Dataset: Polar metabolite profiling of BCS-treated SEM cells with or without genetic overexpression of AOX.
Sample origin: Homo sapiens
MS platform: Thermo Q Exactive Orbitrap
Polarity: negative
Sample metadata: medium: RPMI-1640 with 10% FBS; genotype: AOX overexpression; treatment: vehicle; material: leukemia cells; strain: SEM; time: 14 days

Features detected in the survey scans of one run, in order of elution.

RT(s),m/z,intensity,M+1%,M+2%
223,114.968,1.2e6,-,-
223,101.024,1.0e6,-,-
223,153.007,8.3e5,-,-
223,153.988,6.7e5,-,-
223,82.996,5.4e5,-,-
223,127.971,5.1e5,-,-
224,383.950,4.3e5,-,-
224,185.960,9.1e5,-,-
224,106.996,8.7e5,-,-
224,167.988,4.6e5,-,-
224,231.954,3.0e5,-,-
225,99.009,8.0e5,-,-
225,261.958,8.0e5,-,-
225,165.992,4.6e5,-,-
225,234.969,4.3e5,-,-
228,138.002,1.0e6,-,-
228,261.973,9.4e5,-,-
228,416.946,8.0e5,-,-
228,87.996,7.4e5,-,-
228,618.957,7.3e5,-,-
228,155.963,6.5e5,-,-
228,212.984,5.9e5,-,-
228,273.999,4.0e5,-,-
230,128.964,9.9e5,-,-
230,200.956,6.7e5,-,-
231,202.987,6.7e5,-,-
233,154.993,8.3e5,-,-
234,258.099,7.4e5,-,-
234,139.029,5.4e5,-,-
236,136.004,1.1e6,-,-
236,139.023,9.1e5,-,-
236,194.011,9.1e5,-,-
236,164.017,7.0e5,-,-
236,156.966,6.6e5,-,-
236,352.980,6.2e5,-,-
236,256.237,4.7e5,-,-
237,243.989,5.1e5,-,-
237,263.973,4.0e5,-,-
238,229.998,7.4e5,-,-
239,87.996,1.3e6,-,-
239,824.910,1.2e6,-,-
239,167.988,7.4e5,-,-
240,153.988,1.2e6,-,-
240,795.939,7.4e5,-,-
241,303.957,4.7e5,-,-
242,261.990,1.1e6,-,-
242,260.968,7.0e5,-,-
242,138.943,5.8e5,-,-
242,88.106,4.4e5,-,-
243,353.974,7.3e5,-,-
244,395.925,8.8e5,-,-
244,352.981,1.3e6,-,-
244,228.008,1.2e6,-,-
244,214.995,1.2e6,-,-
244,228.997,9.7e5,-,-
244,173.006,8.9e5,-,-
244,139.029,8.2e5,-,-
244,88.106,7.2e5,-,-
246,259.949,3.7e5,-,-
246,155.976,1.2e6,-,-
247,205.974,1.2e6,-,-
247,175.486,1.2e6,-,-
247,189.992,1.1e6,-,-
247,207.982,1.0e6,-,-
247,129.019,9.7e5,-,-
249,229.016,1.1e6,-,-
249,263.973,5.9e5,-,-
250,307.022,1.1e6,-,-
250,278.983,7.3e5,-,-
252,305.978,9.3e5,-,-
252,139.030,8.1e5,-,-
253,430.931,7.1e5,-,-
255,215.987,8.7e5,-,-
256,180.988,1.1e6,-,-
258,82.996,8.6e5,-,-
259,294.960,6.9e5,-,-
259,155.976,1.1e6,-,-
260,259.949,4.7e5,-,-
261,228.997,1.2e6,-,-
261,198.986,1.0e6,-,-
261,164.017,7.0e5,-,-
262,258.026,1.2e6,-,-
262,150.002,1.2e6,-,-
264,200.013,1.3e6,-,-
264,168.045,1.2e6,-,-
265,228.008,1.3e6,-,-
266,154.993,1.1e6,-,-
266,812.922,1.1e6,-,-
268,258.026,1.2e6,-,-
272,307.015,1.2e6,-,-
273,303.957,7.5e5,-,-
273,307.127,6.9e5,-,-
274,260.969,1.2e6,-,-
275,139.029,1.1e6,-,-
280,246.985,9.7e5,-,-
281,199.990,1.2e6,-,-
285,241.974,1.1e6,-,-
285,228.997,9.5e5,-,-
287,307.015,1.3e6,-,-
287,275.012,8.0e5,-,-
288,167.005,1.2e6,-,-
290,229.016,1.3e6,-,-
291,198.986,1.1e6,-,-
293,201.996,1.1e6,-,-
294,241.974,1.0e6,-,-
296,167.988,1.1e6,-,-
297,303.957,7.6e5,-,-
297,263.973,6.3e5,-,-
297,350.953,6.0e5,-,-
297,141.985,1.2e6,-,-
299,138.968,1.1e6,-,-
300,353.974,8.6e5,-,-
301,228.997,6.3e5,-,-
302,218.990,1.0e6,-,-
303,200.983,1.2e6,-,-
303,246.985,1.2e6,-,-
309,198.986,1.2e6,-,-
313,307.126,9.0e5,-,-
315,399.959,8.9e5,-,-
326,154.996,1.3e6,-,-
326,228.997,9.0e5,-,-
328,167.988,1.2e6,-,-
329,303.957,7.2e5,-,-
331,138.942,8.6e5,-,-
332,258.025,1.2e6,-,-
334,88.218,1.1e6,-,-
335,258.033,8.2e5,-,-
340,353.974,1.3e6,-,-
341,184.961,1.3e6,-,-
341,307.128,1.1e6,-,-
341,399.960,7.9e5,-,-
343,206.990,1.3e6,-,-
343,168.045,1.2e6,-,-
343,278.984,1.1e6,-,-
343,241.974,1.1e6,-,-
344,246.985,1.2e6,-,-
344,199.990,1.0e6,-,-
345,306.844,9.0e5,-,-
347,230.008,1.1e6,-,-
347,416.946,6.5e5,-,-
348,182.995,1.1e6,-,-
348,299.034,4.2e5,-,-
350,594.978,1.1e6,-,-
350,248.973,5.0e5,-,-
350,123.015,1.2e6,-,-
350,379.978,1.1e6,-,-
350,273.999,8.8e5,-,-
350,122.025,8.8e5,-,-
350,230.008,7.5e5,-,-
350,183.987,6.9e5,-,-
350,286.919,6.7e5,-,-
350,381.989,4.0e5,-,-
350,395.761,1.9e5,-,-
350,399.968,1.8e5,-,-
351,586.992,1.2e6,-,-
351,368.010,5.4e5,-,-
351,395.187,4.8e5,-,-
351,165.997,7.7e5,-,-
351,625.951,5.5e5,-,-
351,293.175,5.1e5,-,-
351,348.996,2.5e5,-,-
351,199.022,2.2e5,-,-
351,237.124,2.0e5,-,-
351,294.993,1.8e5,-,-
351,563.007,1.4e5,-,-
353,595.984,3.0e5,-,-
353,426.937,5.6e5,-,-
353,258.089,4.5e5,-,-
353,166.015,2.1e5,-,-
353,88.988,1.9e5,-,-
353,249.150,1.3e5,-,-
353,177.092,1.3e5,-,-
354,395.035,4.1e5,-,-
354,256.236,3.9e5,-,-
354,288.917,3.2e5,-,-
354,88.004,1.4e5,-,-
356,93.034,3.2e5,-,-
356,197.996,2.1e5,-,-
356,76.970,2.0e5,-,-
356,241.217,1.8e5,-,-
356,626.954,1.6e5,-,-
356,198.060,1.2e5,-,-
356,95.980,1.0e5,-,-
356,322.981,8.6e4,-,-
357,261.149,8.8e4,-,-
357,230.019,8.7e4,-,-
357,168.008,3.6e5,-,-
357,369.003,3.3e5,-,-
357,153.992,3.3e5,-,-
357,242.176,1.6e5,-,-
357,165.992,1.5e5,-,-
357,169.087,1.2e5,-,-
357,95.014,9.1e4,-,-
357,226.008,8.5e4,-,-
357,275.995,8.3e4,-,-
359,171.139,5.1e5,-,-
359,227.202,3.8e5,-,-
359,246.023,3.8e5,-,-
359,316.040,3.5e5,-,-
359,284.267,3.0e5,-,-
359,278.012,2.4e5,-,-
359,98.025,1.5e5,-,-
359,299.034,1.4e5,-,-
359,118.030,1.1e5,-,-
359,163.076,7.6e4,-,-
359,156.996,6.5e4,-,-
360,87.009,6.0e5,-,-
360,84.332,2.8e5,-,-
360,185.082,1.5e5,-,-
360,297.153,1.0e5,-,-
362,392.036,4.7e5,-,-
362,191.039,2.5e5,-,-
362,114.019,1.6e5,-,-
362,382.965,1.2e5,-,-
362,116.035,9.9e4,-,-
362,222.982,9.8e4,-,-
362,371.065,9.2e4,-,-
362,287.923,7.5e4,-,-
362,241.144,7.2e4,-,-
362,509.034,6.6e4,-,-
362,372.026,5.9e4,-,-
363,780.952,4.4e5,-,-
363,157.087,3.0e5,-,-
363,373.022,2.7e5,-,-
363,311.169,2.3e5,-,-
363,144.030,1.9e5,-,-
363,422.003,1.4e5,-,-
363,564.021,1.3e5,-,-
363,393.037,1.3e5,-,-
363,200.986,1.1e5,-,-
363,415.010,1.1e5,-,-
363,84.444,1.0e5,-,-
363,172.025,1.0e5,-,-
363,472.943,1.0e5,-,-
363,432.921,9.7e4,-,-
363,159.066,8.8e4,-,-
363,235.170,8.6e4,-,-
363,194.991,7.2e4,-,-
364,364.052,4.2e5,-,-
364,581.000,9.2e4,-,-
365,83.014,7.4e5,-,-
365,115.004,2.6e5,-,-
365,148.033,2.4e5,-,-
365,208.986,1.6e5,-,-
365,80.780,1.5e5,-,-
365,154.014,1.4e5,-,-
365,762.970,1.3e5,-,-
365,86.033,1.3e5,-,-
365,418.043,1.0e5,-,-
365,362.809,6.9e4,-,-
366,281.248,1.8e5,-,-
366,102.020,1.3e6,-,-
366,165.041,8.7e5,-,-
366,127.004,2.2e5,-,-
366,124.988,2.0e5,-,-
366,161.009,1.7e5,-,-
366,113.991,1.2e5,-,-
366,136.101,1.1e5,-,-
366,608.975,1.1e5,-,-
366,200.010,9.6e4,-,-
367,363.031,1.6e5,-,-
367,275.038,9.2e4,-,-
368,365.035,4.0e5,-,-
368,226.996,3.0e5,-,-
368,112.012,2.4e5,-,-
368,382.982,2.3e5,-,-
368,118.014,1.6e5,-,-
368,294.179,1.5e5,-,-
368,205.035,1.3e5,-,-
368,277.944,9.8e4,-,-
368,405.047,5.7e4,-,-
369,394.912,1.2e6,-,-
369,394.923,1.1e6,16,-
369,395.008,6.0e5,-,-
369,427.054,4.6e5,-,-
369,395.035,4.5e5,-,-
369,408.058,3.7e5,-,-
369,261.995,2.0e5,-,-
369,262.988,1.8e5,-,-
369,423.059,1.7e5,-,-
369,363.039,1.7e5,-,-
369,321.001,1.4e5,-,-
369,407.028,1.3e5,-,-
369,261.204,9.1e4,-,-
369,261.980,1.2e6,-,-
369,232.974,1.1e6,-,-
369,394.987,1.0e6,-,-
369,390.036,9.7e5,-,-
369,200.017,9.7e5,-,-
369,87.885,9.2e5,-,-
369,365.994,7.7e5,-,-
369,199.010,7.3e5,-,-
369,233.982,7.1e5,-,-
369,394.756,6.7e5,-,-
369,213.992,5.6e5,-,-
369,242.982,5.5e5,-,-
369,227.005,5.4e5,-,-
369,245.982,4.8e5,-,-
369,152.985,4.6e5,-,-
369,308.990,4.5e5,-,-
369,408.046,4.1e5,-,-
369,135.986,3.9e5,-,-
369,129.092,3.9e5,-,-
369,153.992,3.7e5,-,-
369,584.976,3.1e5,-,-
369,321.985,2.9e5,-,-
369,277.994,2.8e5,-,-
369,144.002,2.5e5,-,-
369,278.983,2.4e5,-,-
369,277.975,2.4e5,-,-
369,171.988,2.2e5,-,-
369,814.922,2.1e5,-,-
369,226.018,2.0e5,-,-
369,100.012,1.8e5,-,-
369,201.981,1.5e5,-,-
369,135.045,1.5e5,-,-
369,154.995,1.5e5,-,-
369,94.996,1.4e5,-,-
369,154.047,1.3e5,-,-
369,333.019,1.2e5,-,-
369,175.013,1.1e5,-,-
369,198.001,1.1e5,-,-
369,153.946,9.7e4,-,-
371,71.014,4.4e5,-,-
371,187.022,3.3e5,-,-
371,573.030,1.3e5,-,-
371,184.961,1.0e5,-,-
371,231.012,5.7e4,-,-
372,395.050,1.6e5,-,-
372,418.043,8.6e4,-,-
372,411.048,6.7e4,-,-
372,417.949,5.6e4,-,-
372,557.023,2.5e5,-,-
372,384.050,1.7e5,-,-
372,145.051,1.4e5,-,-
372,509.033,8.2e4,-,-
372,173.082,7.2e4,-,-
372,80.891,6.4e4,-,-
372,371.066,6.3e4,-,-
373,234.033,4.4e5,-,-
373,289.037,4.1e5,-,-
373,390.049,2.5e5,-,-
373,197.996,1.9e5,-,-
373,88.004,1.5e5,-,-
373,135.945,1.0e5,-,-
373,157.051,9.3e4,-,-
373,389.052,9.1e4,-,-
373,93.034,8.8e4,-,-
373,307.047,8.8e4,-,-
373,353.017,8.3e4,-,-
373,84.444,7.5e4,-,-
375,539.011,1.2e5,-,-
375,595.978,6.0e4,-,-
375,288.041,1.4e5,-,-
375,321.046,1.4e5,-,-
375,372.957,9.0e4,-,-
375,76.970,8.3e4,-,-
375,90.750,8.1e4,-,-
375,762.969,7.7e4,-,-
375,197.913,7.2e4,-,-
375,96.009,7.0e4,-,-
375,365.055,7.0e4,-,-
375,141.092,6.2e4,-,-
376,556.024,8.3e5,-,-
376,277.018,3.5e5,-,-
376,151.994,1.9e5,-,-
376,460.900,1.5e5,-,-
376,574.081,6.5e4,-,-
378,217.020,1.1e6,-,-
378,744.987,1.7e5,-,-
378,88.988,1.6e5,-,-
378,185.112,9.6e4,-,-
378,248.002,8.1e4,-,-
378,233.016,6.9e4,-,-
378,297.153,6.2e4,-,-
379,593.978,4.4e5,-,-
379,362.969,2.3e5,-,-
379,153.992,1.5e5,-,-
379,218.024,1.2e5,-,-
379,172.025,1.0e5,-,-
379,269.212,7.2e4,-,-
381,440.970,6.0e4,-,-
381,246.024,3.8e5,-,-
381,120.999,2.4e5,-,-
381,261.010,1.8e5,-,-
381,203.017,9.4e4,-,-
381,127.076,9.1e4,-,-
381,199.134,8.8e4,-,-
381,198.060,8.6e4,-,-
381,349.014,8.2e4,-,-
381,207.051,7.6e4,-,-
381,232.974,7.4e4,-,-
382,203.083,4.7e5,-,-
382,247.011,2.3e5,-,-
382,197.977,1.8e5,-,-
382,781.954,1.7e5,50,-
382,185.118,1.5e5,-,-
382,137.024,1.2e5,-,-
382,135.971,9.6e4,-,-
382,95.014,9.4e4,-,-
